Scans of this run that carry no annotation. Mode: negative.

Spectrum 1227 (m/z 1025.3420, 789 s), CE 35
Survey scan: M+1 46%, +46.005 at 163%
{793.9677, 999}

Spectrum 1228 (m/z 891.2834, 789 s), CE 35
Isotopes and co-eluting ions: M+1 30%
{660.2377, 73}
{677.9030, 123}
{759.9420, 626}
{778.1030, 135}
{871.8867, 999}

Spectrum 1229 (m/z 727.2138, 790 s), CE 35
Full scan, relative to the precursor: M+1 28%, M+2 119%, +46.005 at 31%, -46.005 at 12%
{385.1412, 999}

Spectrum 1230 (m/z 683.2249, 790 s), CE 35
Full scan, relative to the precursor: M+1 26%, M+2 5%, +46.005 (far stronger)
{341.1492, 999}
{342.1479, 697}
{343.2311, 422}

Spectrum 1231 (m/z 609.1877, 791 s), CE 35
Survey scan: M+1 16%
{267.1091, 999}

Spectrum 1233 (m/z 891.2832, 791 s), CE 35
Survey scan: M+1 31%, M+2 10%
{664.9120, 359}
{760.3309, 999}
{777.8358, 315}
{872.0226, 916}

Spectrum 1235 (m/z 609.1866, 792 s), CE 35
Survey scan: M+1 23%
{175.1053, 86}
{267.1155, 999}

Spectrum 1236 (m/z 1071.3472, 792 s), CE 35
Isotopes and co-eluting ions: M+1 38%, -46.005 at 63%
{762.1170, 999}
{842.1470, 260}

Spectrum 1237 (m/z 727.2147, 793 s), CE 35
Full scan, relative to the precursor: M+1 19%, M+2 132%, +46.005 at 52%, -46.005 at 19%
{385.1627, 999}

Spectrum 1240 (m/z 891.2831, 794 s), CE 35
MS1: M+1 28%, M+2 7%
{546.4390, 305}
{559.9487, 276}
{680.5110, 170}
{759.9063, 528}
{864.5334, 999}

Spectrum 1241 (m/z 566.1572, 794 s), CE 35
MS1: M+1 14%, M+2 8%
{503.2828, 999}
{548.1387, 434}

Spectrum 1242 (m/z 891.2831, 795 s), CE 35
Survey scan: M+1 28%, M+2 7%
{531.1613, 655}
{830.7632, 999}
{873.0403, 597}

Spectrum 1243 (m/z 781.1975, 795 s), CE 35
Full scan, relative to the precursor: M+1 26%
{691.5844, 438}
{762.0768, 999}

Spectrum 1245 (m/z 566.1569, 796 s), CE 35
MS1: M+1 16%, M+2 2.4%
{503.3237, 999}

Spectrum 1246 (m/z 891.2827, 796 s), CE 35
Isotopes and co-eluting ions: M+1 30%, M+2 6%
{607.0312, 68}
{640.3498, 97}
{660.4987, 60}
{760.1655, 295}
{805.3283, 323}
{829.5835, 999}
{872.3781, 123}

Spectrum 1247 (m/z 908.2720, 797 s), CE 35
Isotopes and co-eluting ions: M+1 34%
{546.0068, 999}
{566.2407, 764}

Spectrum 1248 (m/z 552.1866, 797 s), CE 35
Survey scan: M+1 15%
{159.0013, 78}
{207.1292, 40}
{209.0291, 999}
{210.1333, 621}
{506.1192, 144}

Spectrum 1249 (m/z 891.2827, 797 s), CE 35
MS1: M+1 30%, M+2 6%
{568.0173, 670}
{610.4273, 283}
{644.3712, 398}
{830.5308, 999}

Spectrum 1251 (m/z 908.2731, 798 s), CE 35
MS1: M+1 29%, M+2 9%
{617.1808, 999}
{716.3502, 441}
{760.3322, 340}

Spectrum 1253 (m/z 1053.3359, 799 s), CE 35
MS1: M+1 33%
{1033.5680, 999}

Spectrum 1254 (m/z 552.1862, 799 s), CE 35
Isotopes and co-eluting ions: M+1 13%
{207.1852, 49}
{209.0789, 999}
{210.1202, 413}
{505.2401, 45}
{506.3307, 175}

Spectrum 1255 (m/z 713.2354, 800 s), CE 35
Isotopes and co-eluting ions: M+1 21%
{209.1517, 999}

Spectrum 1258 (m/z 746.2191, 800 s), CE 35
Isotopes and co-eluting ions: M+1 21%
{554.2988, 297}
{584.0569, 999}

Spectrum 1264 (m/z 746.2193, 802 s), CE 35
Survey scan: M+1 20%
{493.9332, 493}
{553.1407, 142}
{554.1050, 999}
{584.2957, 371}

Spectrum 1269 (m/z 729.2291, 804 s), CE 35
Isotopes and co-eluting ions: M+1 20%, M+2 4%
{666.4786, 105}
{711.4086, 999}

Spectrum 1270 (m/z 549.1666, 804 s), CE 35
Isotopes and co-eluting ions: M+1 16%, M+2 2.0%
{179.0636, 594}
{207.1668, 383}
{267.0664, 999}
{528.5953, 690}
{531.1841, 529}

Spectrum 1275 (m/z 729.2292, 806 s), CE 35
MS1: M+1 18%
{224.9814, 999}
{397.9442, 737}
{507.1510, 903}
{533.1221, 802}

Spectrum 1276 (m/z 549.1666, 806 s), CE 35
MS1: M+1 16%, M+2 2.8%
{191.1218, 75}
{207.1592, 399}
{423.3652, 122}
{503.3704, 999}

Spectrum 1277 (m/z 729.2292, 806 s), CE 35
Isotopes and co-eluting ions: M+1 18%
{299.0119, 107}
{388.4083, 208}
{448.2340, 999}
{602.0762, 102}
{667.3140, 590}
{668.4081, 307}
{686.1928, 664}
{712.2015, 157}

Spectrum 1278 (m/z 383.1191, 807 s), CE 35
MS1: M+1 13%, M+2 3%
{190.9899, 999}

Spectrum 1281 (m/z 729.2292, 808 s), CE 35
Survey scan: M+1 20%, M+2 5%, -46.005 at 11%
{507.2487, 702}
{530.2326, 144}
{667.0975, 788}
{684.1663, 999}
{710.4982, 225}

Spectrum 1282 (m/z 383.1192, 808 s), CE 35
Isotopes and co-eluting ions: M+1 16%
{191.0050, 999}

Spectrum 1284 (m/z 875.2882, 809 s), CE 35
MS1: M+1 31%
{370.4544, 842}
{371.2629, 735}
{429.0529, 816}
{439.2529, 396}
{665.2925, 999}
{747.0461, 903}
{774.2113, 967}
{790.3251, 564}
{812.1782, 699}
{838.5595, 987}

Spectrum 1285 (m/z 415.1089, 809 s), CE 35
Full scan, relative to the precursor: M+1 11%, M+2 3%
{191.1240, 999}
{283.1501, 49}
{327.8401, 54}
{371.2668, 56}

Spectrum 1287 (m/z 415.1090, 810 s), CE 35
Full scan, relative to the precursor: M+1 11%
{264.9029, 320}
{298.9944, 99}
{327.8868, 197}
{341.2547, 424}
{368.2014, 100}
{371.1115, 999}
{372.1517, 121}
{397.0264, 51}

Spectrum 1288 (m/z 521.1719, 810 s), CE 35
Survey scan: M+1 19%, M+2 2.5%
{179.1490, 999}
{505.8716, 94}

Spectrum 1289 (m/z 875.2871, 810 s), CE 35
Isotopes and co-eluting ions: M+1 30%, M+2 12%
{321.1206, 305}
{555.0220, 275}
{627.3244, 419}
{645.4973, 124}
{683.2428, 316}
{725.3293, 999}
{856.0466, 608}

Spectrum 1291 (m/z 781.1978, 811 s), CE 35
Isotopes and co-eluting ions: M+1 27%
{276.2968, 343}
{393.6819, 260}
{438.1862, 390}
{439.0806, 857}
{468.6534, 44}
{495.2032, 138}
{495.8423, 203}
{559.0938, 149}
{645.6695, 268}
{673.7285, 229}
{697.2289, 412}
{697.9474, 352}
{734.1713, 999}
{735.2219, 679}

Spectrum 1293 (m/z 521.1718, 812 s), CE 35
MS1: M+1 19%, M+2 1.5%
{179.0671, 343}
{458.7400, 999}

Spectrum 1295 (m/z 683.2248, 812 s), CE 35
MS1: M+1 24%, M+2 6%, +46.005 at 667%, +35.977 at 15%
{341.1498, 999}

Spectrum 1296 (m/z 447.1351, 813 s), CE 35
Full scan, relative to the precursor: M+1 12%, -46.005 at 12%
{340.6711, 473}
{349.3592, 318}
{384.4212, 405}
{428.4053, 999}

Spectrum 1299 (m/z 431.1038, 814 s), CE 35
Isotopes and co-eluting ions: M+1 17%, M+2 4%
{275.7265, 45}
{326.6756, 43}
{341.1652, 999}
{412.3606, 119}
{413.2623, 46}

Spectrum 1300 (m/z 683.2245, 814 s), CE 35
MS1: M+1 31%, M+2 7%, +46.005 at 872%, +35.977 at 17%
{341.1871, 999}

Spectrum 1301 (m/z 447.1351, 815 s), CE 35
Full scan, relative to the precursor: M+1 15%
{429.2736, 999}

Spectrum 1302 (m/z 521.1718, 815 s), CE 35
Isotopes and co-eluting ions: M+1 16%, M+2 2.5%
{344.1706, 999}
{504.8239, 797}

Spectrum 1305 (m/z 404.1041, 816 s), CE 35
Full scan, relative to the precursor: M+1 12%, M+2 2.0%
{144.8273, 105}
{209.2388, 178}
{215.2111, 118}
{220.8703, 150}
{242.2241, 102}
{256.0291, 325}
{257.1767, 167}
{275.3273, 97}
{313.7560, 88}
{316.1941, 441}
{341.2759, 999}
{367.0178, 78}
{385.2256, 373}
{386.1737, 367}
{390.1421, 296}

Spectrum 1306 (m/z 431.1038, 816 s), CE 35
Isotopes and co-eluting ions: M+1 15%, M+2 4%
{178.8964, 218}
{341.1724, 999}
{358.9960, 57}
{384.1310, 63}

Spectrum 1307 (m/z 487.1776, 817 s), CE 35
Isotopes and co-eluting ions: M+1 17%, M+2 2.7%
{145.0667, 486}
{341.1998, 999}

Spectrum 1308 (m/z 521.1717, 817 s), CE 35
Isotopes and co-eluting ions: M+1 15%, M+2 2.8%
{340.2917, 739}
{438.1233, 290}
{459.9899, 494}
{505.3691, 999}

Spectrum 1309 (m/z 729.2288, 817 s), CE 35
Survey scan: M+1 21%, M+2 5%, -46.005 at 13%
{387.8408, 519}
{477.1310, 999}
{668.4462, 522}

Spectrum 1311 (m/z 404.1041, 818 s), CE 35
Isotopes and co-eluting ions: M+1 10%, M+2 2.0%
{242.0932, 184}
{251.1047, 116}
{255.9715, 74}
{305.0674, 111}
{341.2090, 69}
{372.0987, 355}
{385.2328, 999}
{385.9413, 67}

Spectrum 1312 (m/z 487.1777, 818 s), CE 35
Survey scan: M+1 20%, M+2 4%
{145.0133, 468}
{341.1703, 999}

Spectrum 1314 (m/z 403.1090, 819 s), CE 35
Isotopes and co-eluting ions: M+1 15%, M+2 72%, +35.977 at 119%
{256.0089, 203}
{273.1450, 62}
{384.2235, 999}

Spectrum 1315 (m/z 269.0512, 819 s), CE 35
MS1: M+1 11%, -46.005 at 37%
{104.8502, 199}
{112.9924, 191}
{141.0214, 241}
{149.0392, 240}
{151.0310, 156}
{171.0474, 68}
{181.2314, 145}
{194.9181, 97}
{196.0347, 123}
{201.2094, 682}
{204.7922, 177}
{223.1497, 250}
{224.8896, 999}
{226.2800, 52}
{238.9104, 81}
{250.9180, 255}

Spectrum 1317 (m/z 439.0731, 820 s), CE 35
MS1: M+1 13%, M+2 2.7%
{191.0803, 301}
{251.2571, 57}
{259.0735, 999}
{264.9466, 47}
{277.0903, 736}
{323.3884, 209}
{341.1308, 699}
{377.2719, 76}
{393.1059, 652}
{420.9796, 745}

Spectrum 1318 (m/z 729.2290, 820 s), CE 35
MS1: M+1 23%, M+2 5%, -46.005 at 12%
{387.9755, 654}
{388.9433, 244}
{459.8862, 799}
{568.6334, 502}
{569.5189, 999}
{667.6317, 574}
{713.7006, 996}

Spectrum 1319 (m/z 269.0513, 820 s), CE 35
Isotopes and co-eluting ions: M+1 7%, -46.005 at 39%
{86.9149, 399}
{113.0423, 62}
{149.0745, 65}
{161.1605, 56}
{179.1228, 121}
{180.9509, 371}
{183.1281, 61}
{197.0038, 57}
{198.1437, 57}
{223.0967, 999}
{225.0752, 272}
{225.9834, 251}
{250.0783, 147}
{251.2964, 233}

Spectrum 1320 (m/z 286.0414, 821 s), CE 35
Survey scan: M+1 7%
{240.1233, 46}
{241.9933, 999}
{267.9633, 215}

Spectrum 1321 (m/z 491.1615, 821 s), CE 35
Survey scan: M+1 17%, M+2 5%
{148.9567, 999}

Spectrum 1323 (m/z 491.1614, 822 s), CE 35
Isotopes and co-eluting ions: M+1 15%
{149.0321, 999}
{473.3316, 44}

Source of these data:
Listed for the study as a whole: Petroselinum crispum, blank sample
Instrument: LTQ-FT (Thermo Fisher Scientific)
Sample: cultivar: Paramount; organism: Petroselinum crispum; treatment: cultivation shelf grown; tissue: root
Project: LC-MS analysis of parsley
